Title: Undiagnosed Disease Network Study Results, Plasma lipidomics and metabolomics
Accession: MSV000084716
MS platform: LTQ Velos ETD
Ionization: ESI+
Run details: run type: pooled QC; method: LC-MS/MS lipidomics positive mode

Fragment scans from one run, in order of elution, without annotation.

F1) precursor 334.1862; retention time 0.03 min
95.1272	10
97.1131	34
99.1226	28
101.1376	29
109.1311	18
111.0934	14
115.1000	18
121.0788	5
125.0932	7
129.0203	4
131.1000	11
143.0666	5
145.1515	7
149.0784	18
151.1914	6
153.0253	8
155.1370	10
164.0266	4
167.1041	11
169.1741	10
171.1068	26
183.0506	5
187.0801	6
204.2008	5
215.2431	11
217.1598	4
241.2137	7
246.2791	6
247.2186	3
257.2856	8
258.1458	4
274.2709	6
276.3321	5
299.2036	19
316.3256	22
317.1902	100

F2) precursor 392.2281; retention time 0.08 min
99.0715	22
111.0775	10
113.0314	27
115.0830	11
123.0667	11
125.0485	5
127.1406	7
131.1202	4
139.0961	5
141.1203	7
143.0953	5
149.0885	7
155.1196	5
157.1147	20
167.1716	4
169.1352	6
171.1892	5
193.1757	4
204.2537	4
220.1689	5
243.1033	4
262.2084	6
271.0690	5
280.1071	6
295.0683	4
314.3563	4
329.1891	14
332.2878	11
333.2405	5
334.1476	7
341.2488	7
347.3224	5
356.2612	6
357.1297	29
374.1856	58
375.1519	100

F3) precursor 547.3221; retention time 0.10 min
211.0325	4
229.1636	3
245.2608	4
269.2643	6
299.1069	3
303.2188	5
319.1782	4
325.2923	4
327.2066	3
341.2586	4
345.1943	4
357.2370	4
359.1884	6
361.2626	4
405.1846	4
415.3224	4
417.2453	32
427.2958	12
433.3966	4
447.3287	4
449.2418	10
459.4587	8
470.4626	4
471.3310	5
473.3583	4
487.3684	12
489.3616	11
501.4883	5
503.2025	10
511.3640	8
512.3234	21
513.4233	3
528.7131	22
529.4142	44
530.3968	44
547.3201	100

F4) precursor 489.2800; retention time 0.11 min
123.0967	9
124.1421	6
253.2305	6
255.1659	6
267.0768	6
283.1782	7
285.1777	8
289.1957	7
299.2386	6
313.1853	7
329.1542	7
343.3062	6
357.2325	7
359.2106	17
369.2614	18
387.2817	8
389.3230	6
391.0752	10
399.2700	8
401.1729	16
403.1766	6
413.2752	7
414.2308	6
415.2882	7
429.1987	18
431.2690	18
436.2815	9
443.3300	10
444.3644	13
447.2441	7
453.1501	7
454.2936	21
455.2353	6
471.1967	100
472.2299	72
480.8033	88

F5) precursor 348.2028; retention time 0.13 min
85.1010	2
97.1302	8
99.1293	11
101.1247	3
111.0415	4
113.1177	11
123.1623	7
127.0839	4
141.1712	2
157.0889	8
169.1616	8
171.1271	6
185.1451	4
193.1753	3
203.1801	3
215.1339	2
227.1075	3
229.1919	4
234.2605	4
235.1174	2
267.1178	2
271.2173	5
285.2601	8
288.3486	3
289.2616	2
290.1737	3
291.3490	2
297.2467	2
302.1924	4
303.2161	3
312.3690	5
313.1556	21
320.2004	3
330.1360	27
331.1965	100
348.2072	94

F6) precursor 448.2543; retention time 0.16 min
97.0866	10
99.0695	17
101.0269	7
109.0636	13
111.1436	8
113.1184	13
115.1373	14
123.1436	14
125.0981	8
127.1435	6
141.0261	12
157.0341	13
165.1735	5
169.0242	30
187.1369	13
204.1549	9
213.2057	4
215.1234	6
229.2586	6
243.1780	4
297.1515	5
301.0972	5
316.0634	5
318.2023	30
357.2725	5
371.2104	16
381.2622	5
385.1888	11
388.2678	7
397.1726	7
403.2402	10
412.3849	6
413.2298	33
429.4320	5
430.3183	21
431.2230	100

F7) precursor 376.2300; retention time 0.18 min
97.0945	10
99.0678	37
101.1301	5
113.0736	12
123.0820	8
127.1583	5
137.1681	3
139.0367	4
141.1326	5
143.0803	5
153.1876	5
155.0789	4
157.0441	57
163.1228	3
167.1397	3
169.0948	7
171.1953	3
181.1764	4
183.1268	2
185.1744	2
195.1542	3
203.0101	3
215.1134	4
227.1279	2
246.1980	3
271.1948	5
299.2256	11
301.2162	3
313.3022	4
316.3819	5
317.3114	3
325.3168	3
331.2775	7
341.1773	41
358.2521	19
359.1972	100

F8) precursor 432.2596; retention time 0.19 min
97.0673	5
123.0718	5
124.0626	3
127.0854	4
136.9888	4
139.1213	4
141.1750	4
155.0949	4
158.1674	5
171.0677	4
189.1210	3
227.2638	4
228.2120	4
286.1721	5
289.0830	3
313.2093	6
319.2558	4
321.0342	13
322.8134	12
328.2711	4
335.0754	8
345.0629	10
355.2890	6
356.2385	8
359.3193	7
370.3539	4
373.1650	12
375.2921	10
382.2594	5
387.3613	5
389.1499	6
390.0493	4
397.3337	8
398.3111	11
415.2480	86
416.2335	100

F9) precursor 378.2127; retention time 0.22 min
95.1215	19
99.0138	88
101.0765	39
111.0739	51
113.0205	45
115.1320	34
117.1597	9
118.1255	10
123.1076	26
125.1409	13
131.1410	10
137.1104	16
138.1698	14
139.0919	9
141.0338	35
142.0700	19
155.1573	16
157.1254	56
159.1684	19
171.1819	9
181.0992	9
203.2375	11
213.0264	11
231.0681	11
248.1788	39
256.8806	11
275.3004	13
280.0819	16
287.1387	8
290.3180	11
301.2521	8
318.2314	26
342.6515	12
343.2682	19
360.3222	88
361.3169	100

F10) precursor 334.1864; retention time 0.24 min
83.0982	3
95.1193	9
97.1101	23
99.1264	14
101.1376	28
111.1416	16
113.0807	17
121.1123	5
123.1571	10
125.1298	3
131.1068	6
139.1108	5
145.1055	5
149.0927	7
155.1856	6
159.0154	3
167.1016	6
169.1421	20
171.1159	22
183.2203	4
187.2383	6
203.1776	3
204.2225	8
215.2065	6
241.1773	4
243.1930	3
253.2105	3
257.2745	4
267.2181	3
273.2166	6
274.2383	8
276.2530	5
299.1760	10
316.2294	55
317.1792	100
334.1889	97

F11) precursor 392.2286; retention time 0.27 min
97.0619	29
99.0144	23
101.0371	11
109.0710	6
111.1302	6
112.9636	28
115.1329	12
123.0779	13
127.0832	7
131.0315	5
137.0965	4
141.1467	7
149.0589	5
157.0750	25
165.1302	7
167.1803	5
169.1400	12
171.1238	11
175.1734	5
201.1722	5
262.0622	11
280.1935	4
297.2125	4
305.1906	5
315.1160	7
325.2350	6
329.2291	10
332.1635	14
341.1624	7
346.2093	5
347.1726	5
348.2850	8
357.1758	28
374.1827	60
375.1591	100
384.1594	9

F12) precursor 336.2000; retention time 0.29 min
109.0842	5
110.9837	7
115.1497	8
131.0885	6
139.1857	5
141.0620	5
154.9393	3
157.1194	4
164.1622	3
169.1138	3
171.2051	4
175.0682	3
179.2206	3
180.1122	3
181.2345	3
196.1631	4
201.1587	5
218.2472	6
222.2018	19
231.2440	3
242.2025	3
249.1510	4
258.2664	4
262.2139	3
269.2169	3
273.1085	3
274.2195	4
276.1245	16
277.1481	11
278.1142	8
279.1397	6
290.2211	8
300.1569	12
301.2294	13
318.2694	100
319.1616	40

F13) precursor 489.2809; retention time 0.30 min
123.1373	10
165.1496	7
169.1004	6
181.0656	7
257.2521	7
267.2348	6
269.2379	6
271.1360	6
283.1559	8
285.1463	11
286.2461	6
287.1353	9
299.1660	7
301.0917	6
315.0799	7
328.9939	11
340.9301	8
357.2859	8
359.2560	20
369.3144	16
391.0964	20
401.1918	8
414.3191	7
415.1601	11
426.2961	8
429.2369	22
431.2967	13
433.1467	5
443.3127	8
445.2312	8
453.4824	6
454.2316	20
457.4410	9
471.2363	100
472.2766	76
480.8268	70

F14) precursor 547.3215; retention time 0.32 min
197.0845	6
227.1303	5
229.1770	6
255.0336	6
267.2048	6
269.1212	9
286.2102	5
287.3108	6
300.3167	5
303.2441	7
347.1413	7
355.2867	5
357.2893	6
359.3242	5
361.1920	8
374.2638	6
415.2918	10
417.2613	38
426.8377	6
431.1995	6
449.1746	14
457.2329	5
459.3011	10
470.3217	8
471.3469	9
487.2449	18
489.3199	13
501.3212	5
502.3120	6
503.3659	8
512.3557	16
517.4845	10
529.2578	100
530.3137	59
535.9616	6
538.3017	6

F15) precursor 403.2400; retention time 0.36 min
153.0892	5
169.0334	8
179.0341	6
183.1972	4
213.2236	10
233.1298	6
255.1688	22
269.1985	5
270.3350	4
271.0731	8
273.1202	4
283.2451	17
284.2063	6
286.2847	4
300.9846	4
303.1058	7
305.0935	13
315.2194	9
321.2694	4
326.2502	13
329.1594	13
330.1332	4
331.1578	6
339.1504	5
340.2787	7
341.2340	6
343.2704	21
345.2834	12
350.3218	5
357.2366	15
358.3517	7
359.2071	7
367.3400	12
368.2626	7
385.2869	100
386.2862	78

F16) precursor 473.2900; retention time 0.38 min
123.0545	7
182.9457	7
193.1032	8
209.1264	7
225.1318	9
227.1691	10
255.1832	7
267.1784	17
269.2366	13
283.1586	19
285.0841	13
311.1752	7
325.2108	7
327.1373	7
341.1457	20
343.1455	29
353.2155	22
369.1981	8
375.0747	25
383.0443	7
385.2387	28
396.4048	7
397.3022	7
399.2727	8
413.1859	20
415.0915	22
417.2840	8
427.2476	12
428.3262	11
429.2471	7
437.5294	15
438.3647	22
441.1689	9
455.1992	100
456.2931	83
465.0842	13

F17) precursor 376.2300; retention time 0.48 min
95.1209	3
97.0771	15
109.1456	4
111.1476	7
113.1097	14
115.1051	6
122.9870	9
125.1014	5
127.0840	3
139.0506	4
141.1092	10
153.1392	5
155.0645	3
157.0635	55
165.1403	2
169.0623	14
171.1449	7
181.1423	2
183.1645	4
187.1338	3
195.1274	2
215.0778	3
241.2221	2
246.1766	7
271.3134	3
299.1781	8
301.1307	3
313.2041	7
315.1660	3
316.2548	4
317.2278	3
325.2834	3
331.2708	7
339.9352	3
341.1854	35
359.1888	100

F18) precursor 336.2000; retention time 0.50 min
95.0797	4
99.0895	9
101.1159	7
111.1497	5
113.1333	3
115.1119	10
123.0576	8
131.1577	7
133.1611	4
157.1206	6
164.0956	7
181.0524	3
189.0867	6
192.1475	4
204.1264	6
209.1746	3
216.2575	4
218.1824	6
220.1792	3
222.2191	12
247.0752	5
248.1075	12
249.1343	6
258.2075	6
269.2921	7
273.1566	4
276.2467	15
278.1215	15
285.1977	3
290.1770	8
292.0936	9
300.2830	8
301.1759	8
318.1472	100
319.0979	53
321.1635	5

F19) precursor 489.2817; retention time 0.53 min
123.0748	13
137.1132	7
211.1954	6
235.1338	6
255.1890	7
269.1841	8
271.2097	8
283.1394	14
284.2396	8
299.2578	9
313.2088	9
316.9900	13
319.1566	7
329.2006	10
347.3878	8
356.3145	7
359.3541	20
369.2483	14
375.1761	7
391.0597	18
398.4484	6
399.2383	8
401.2412	14
412.3015	21
415.3460	11
429.3034	21
431.3546	15
438.3788	8
443.3605	11
452.7370	7
453.4148	15
454.4220	21
470.4864	17
471.3039	100
472.2534	91
480.8040	85

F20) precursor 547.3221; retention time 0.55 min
157.1632	10
233.0780	7
245.2031	7
285.1537	10
303.1498	7
319.2182	8
341.0422	9
343.2216	11
345.2474	9
357.2947	11
359.2331	8
362.3819	7
373.2011	7
385.1344	12
387.2268	9
415.2079	10
417.2750	56
427.2274	13
433.2425	13
449.1913	15
459.3367	20
470.2513	17
471.2955	7
473.3587	15
485.4775	7
487.2142	27
489.3528	31
501.4059	9
503.3417	9
511.4991	8
512.3931	35
515.4845	11
528.7189	34
529.4427	100
530.3184	57
538.7763	9

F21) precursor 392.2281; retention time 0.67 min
95.0988	5
97.0657	12
101.1145	8
109.1375	4
111.0857	12
113.0354	28
115.0360	15
123.0548	9
127.1004	5
131.0925	5
139.1153	5
141.0551	7
143.1012	4
149.1711	8
153.1568	6
155.0418	4
157.0270	25
167.1902	4
169.0820	11
171.1317	5
215.2245	5
262.2563	9
280.2709	4
295.2485	4
329.1955	19
332.3028	8
334.2589	6
341.1202	6
346.1866	6
347.2674	5
348.3022	5
356.2662	6
357.1687	31
374.3015	55
375.2169	100
384.3217	6

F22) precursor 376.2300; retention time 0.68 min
97.1294	12
99.0241	37
101.1411	4
109.1309	7
111.1474	5
115.0972	6
123.1412	5
125.1039	5
127.0679	3
139.1672	5
141.1143	5
142.1455	3
143.1288	3
153.1718	2
157.0407	48
159.1581	2
169.1471	7
170.9810	4
181.1503	3
183.1542	2
195.1924	2
199.2445	3
213.1517	3
229.1940	3
241.2641	2
246.1935	4
299.0738	9
301.0664	4
313.2594	6
316.1680	5
325.3023	3
331.3269	6
340.2228	5
341.1678	44
358.3037	24
359.1438	100

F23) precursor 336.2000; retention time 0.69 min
111.0436	9
113.1369	11
115.0886	18
123.1295	11
131.0980	11
138.1374	4
152.1500	3
153.1331	4
159.1212	4
161.1704	4
169.1004	9
171.1132	6
178.9245	4
181.0702	3
189.1651	6
204.2325	10
206.2141	6
217.1923	5
222.1640	10
224.2444	4
248.1908	13
262.2675	4
273.0912	6
274.2327	4
275.2592	7
276.1891	8
278.2419	11
279.2514	5
289.0685	4
290.2704	12
294.2678	9
300.2366	8
301.2127	17
308.1771	6
318.2262	100
319.1592	63

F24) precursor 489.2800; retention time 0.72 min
123.0547	15
211.1235	11
245.1146	7
255.2154	6
256.9262	7
262.1812	6
269.1636	8
283.0816	9
285.1570	14
299.1126	6
303.1514	9
327.3268	7
329.2151	6
341.0251	6
355.1653	9
357.2136	11
359.1958	21
369.1938	14
373.2884	8
375.1501	6
385.2329	11
391.1378	17
401.1653	28
413.2299	11
415.2420	7
429.3085	19
431.1917	11
443.2889	12
445.3569	8
454.2730	20
455.1990	6
470.5143	17
471.2967	100
472.3078	86
480.9127	76
483.4737	7

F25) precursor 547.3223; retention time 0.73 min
123.1040	7
181.1272	9
211.0981	8
231.1627	7
245.1676	7
253.2573	9
255.1870	11
283.2685	8
285.1933	8
303.1459	8
343.3034	12
357.2137	10
360.9756	8
362.0736	8
387.2490	16
405.4387	11
417.1980	76
427.3297	11
443.3486	10
447.1857	13
449.1697	20
452.3084	7
459.2949	30
471.2699	10
485.4986	10
487.3481	25
489.2440	29
503.4483	10
511.6196	20
512.3436	31
515.4550	7
528.7248	40
529.4813	100
530.2872	59
536.2776	8
538.5542	7

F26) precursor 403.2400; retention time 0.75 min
97.1180	4
121.1394	4
125.1615	5
137.0155	4
183.1053	7
197.1485	4
199.0956	4
209.2114	3
211.1967	5
233.1626	5
241.2533	4
247.0349	4
255.2280	16
271.2165	10
273.1823	6
305.0249	8
315.2018	4
321.2911	4
326.1936	5
328.1741	4
329.2672	18
340.3040	3
341.4154	4
343.3047	12
345.2130	6
352.2756	3
357.3968	12
358.2719	5
359.2771	7
361.2215	4
367.2137	10
368.2059	15
384.1809	11
385.2776	100
386.2260	65
395.3252	4

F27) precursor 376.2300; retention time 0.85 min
85.0786	3
97.0688	10
99.0048	31
101.0805	3
109.1144	3
113.0668	7
121.1306	2
123.0285	4
125.0876	3
127.0972	4
137.1556	2
141.0673	5
153.1224	4
155.1062	4
157.0659	43
159.1387	2
169.1426	6
171.2052	6
181.2069	3
183.1426	3
185.1484	2
215.0663	2
223.1373	3
246.2255	3
257.1968	2
271.0665	2
299.1396	9
313.0718	8
316.2690	4
325.2657	4
331.3112	5
340.1694	3
341.1848	32
357.6556	4
359.2031	100

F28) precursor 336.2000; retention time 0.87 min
79.0730	3
97.0843	10
99.1146	6
101.1230	12
115.0735	11
123.0769	11
127.1323	5
131.1284	6
135.0516	3
152.1100	5
159.1088	6
164.1019	6
178.2215	3
180.0938	3
189.1875	4
190.1566	3
194.1949	3
204.2150	3
218.0981	4
222.2157	5
223.2316	3
234.2271	3
248.2050	13
249.1580	4
267.9245	3
273.2600	4
276.2335	5
278.1028	7
278.9234	3
290.1546	7
291.0920	3
300.2683	6
301.2435	11
307.8700	3
318.2055	100
319.2040	42

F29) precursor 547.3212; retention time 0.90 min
169.1333	12
177.1926	10
264.7718	10
269.1049	9
271.1878	10
283.0848	10
285.2159	10
286.8990	13
309.2937	9
313.2531	12
342.2055	11
347.0913	10
361.3160	14
363.2655	9
371.1556	9
401.1470	10
417.2495	42
427.1694	28
429.2227	9
433.2023	9
447.2008	12
449.0318	25
459.3058	26
470.2310	17
471.2490	14
485.2917	12
487.2856	27
489.3336	36
501.2582	10
503.3240	19
511.4065	14
512.3126	28
515.3953	13
528.5529	47
529.3628	100
530.2579	73

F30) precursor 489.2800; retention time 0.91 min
209.1169	8
231.2421	8
251.1548	9
269.1547	9
271.2084	8
273.0828	12
283.1671	13
285.3545	8
297.2348	8
317.2025	9
329.3050	9
331.1490	12
351.3194	8
357.1953	15
359.3048	40
369.0050	17
371.0825	8
375.2368	8
389.1807	9
391.0469	17
401.3211	15
407.3874	8
413.3937	12
414.3522	8
415.3010	11
429.3052	29
431.2579	17
444.1997	7
445.3233	17
453.2834	16
454.2967	26
470.6555	18
471.3432	100
472.3668	100
478.1869	7
480.9670	98

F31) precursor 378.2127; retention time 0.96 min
97.0946	24
99.0308	53
101.0444	27
108.9698	6
111.0703	42
113.0604	39
114.0362	6
115.0988	51
119.0184	6
123.1210	38
125.1632	6
127.1429	7
137.1275	11
141.1584	23
157.1686	34
159.1447	16
169.0357	6
171.1516	8
195.1197	7
202.1685	7
203.1756	7
215.1568	6
231.1364	11
248.0838	38
256.9555	9
290.2384	8
304.2225	6
315.2376	14
318.1302	23
320.3097	10
332.1775	7
333.1301	7
342.2233	8
343.1942	30
360.2824	78
361.1702	100

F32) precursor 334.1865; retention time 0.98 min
97.0362	28
99.0281	23
100.1176	4
101.1031	25
109.0975	17
111.1308	14
113.0805	22
115.0916	14
123.1350	9
125.1091	6
127.1068	9
131.0144	5
137.1417	4
139.1613	4
143.1558	8
149.0988	14
153.1550	5
154.9887	5
157.1136	15
167.1129	8
169.0917	29
171.1202	18
183.2014	4
187.1509	4
189.1337	4
215.2660	6
257.1800	4
267.2489	4
271.1325	9
274.2158	4
276.1718	7
287.7965	4
289.2594	5
299.1361	11
316.2306	28
317.1435	100

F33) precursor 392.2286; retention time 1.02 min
97.0899	22
99.0050	25
111.1315	12
113.1226	21
115.0785	13
123.1109	11
127.1150	7
131.1575	5
141.1422	5
149.0713	9
153.1953	5
155.1553	4
157.0477	27
167.1216	5
169.0925	6
171.1139	9
185.0555	4
187.1351	4
227.0580	4
262.2357	10
278.2682	4
280.2391	5
287.1897	5
304.3375	4
312.9960	4
329.2218	12
332.2142	7
334.2465	5
341.1971	11
346.2390	4
347.2338	6
356.4240	7
357.1501	28
374.2986	51
375.1414	100
392.2313	94

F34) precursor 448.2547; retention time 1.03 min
96.9919	11
99.0300	14
101.1305	5
109.0741	10
111.0711	7
113.0751	11
115.1176	13
121.1183	4
123.0451	15
125.0462	9
126.8616	5
137.1361	6
139.0277	4
141.1805	9
155.1435	4
157.1184	15
165.1487	4
167.1420	4
169.0274	22
171.0922	4
187.0683	8
204.2485	8
301.2509	6
318.1620	33
371.2069	12
373.1780	4
381.3266	6
385.2397	6
388.2406	4
397.2572	6
403.1799	5
404.1996	3
413.1838	23
430.1827	33
431.1657	100
433.1313	5

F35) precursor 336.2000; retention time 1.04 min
95.1341	5
101.1138	10
111.1264	5
113.0876	4
115.0646	12
123.1346	8
137.1423	4
138.0792	4
153.1058	5
157.1181	4
159.1376	6
161.1890	4
164.1125	7
166.0716	3
169.2148	6
179.2216	9
197.2092	4
204.2147	6
205.8759	7
218.1007	6
222.1165	9
236.2697	6
245.1428	4
247.1085	5
248.1470	7
275.0751	4
276.3008	12
278.2179	7
285.2086	5
292.2650	9
293.9865	9
300.2183	8
301.0951	8
308.1400	7
318.2080	100
319.2427	45

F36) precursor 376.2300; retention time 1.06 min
95.0693	3
97.0527	11
99.0542	34
101.1207	2
109.1126	6
111.1352	8
113.0108	7
115.0637	7
123.1035	7
125.1256	5
127.0515	3
139.1458	3
141.0531	3
143.0515	2
155.0262	3
156.9977	48
167.1579	3
169.1261	8
171.1584	2
183.1248	4
195.1312	3
215.1607	3
241.2042	3
246.1002	3
299.1557	6
301.2224	5
313.2967	6
316.1259	7
317.0954	3
325.1794	3
331.2596	5
341.1775	38
358.4201	21
359.1782	100
367.4094	2
376.2293	32

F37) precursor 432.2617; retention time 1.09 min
100.0777	3
111.1437	3
127.0578	4
167.0567	3
191.1315	4
243.1364	3
263.1602	4
273.1654	4
275.2130	4
288.1624	4
289.3308	4
293.2218	5
303.1095	11
305.3043	5
313.0735	5
317.0765	3
319.2483	4
321.0536	8
323.0748	6
335.2279	8
345.1703	8
355.2859	3
356.3108	4
369.2422	3
371.3377	6
373.2793	7
375.2484	10
382.3829	4
387.3109	5
388.3315	4
389.3978	5
397.4285	3
398.2857	8
415.3122	63
416.2548	100
424.4025	3

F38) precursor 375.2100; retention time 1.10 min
123.1634	9
153.1171	4
169.1331	4
177.1175	5
179.1725	4
191.1524	6
201.1297	4
205.1898	4
221.1394	4
231.1215	6
243.0926	5
249.2442	4
255.1216	6
263.2376	4
265.2213	4
276.9933	6
287.2292	9
291.3444	4
297.1808	4
298.1097	5
311.2637	5
312.1720	7
313.2823	6
315.1367	8
317.1922	17
319.1250	5
329.3186	15
331.3090	5
333.1471	7
339.2550	13
340.2779	11
345.1367	4
347.2855	8
357.2340	100
358.1735	61
359.1271	4

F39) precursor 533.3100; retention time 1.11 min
97.0645	2
99.0444	3
123.0415	4
123.0652	2
123.0815	2
133.0863	6
141.1537	2
208.0904	2
255.1211	3
260.9479	2
288.9092	15
300.9100	8
304.9034	9
317.9136	6
322.9156	10
347.9222	24
415.8575	17
431.8555	5
433.8627	4
473.8773	5
474.8717	100
492.8829	25
502.6724	2

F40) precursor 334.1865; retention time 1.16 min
97.0647	26
101.1099	43
109.0611	28
113.0117	39
123.1378	11
125.1486	4
127.1394	6
129.1272	4
131.1626	6
139.1416	9
142.9320	8
149.0545	22
155.1329	15
157.1534	17
167.1135	15
169.1768	30
171.1840	37
187.1817	9
193.1623	4
198.9974	4
204.1537	7
215.2101	10
229.2757	4
232.2380	4
241.2122	9
257.1898	11
258.0487	3
267.1628	7
274.2748	10
288.0678	8
289.2802	5
299.2170	24
300.6800	3
302.3222	3
316.2036	86
317.2503	100
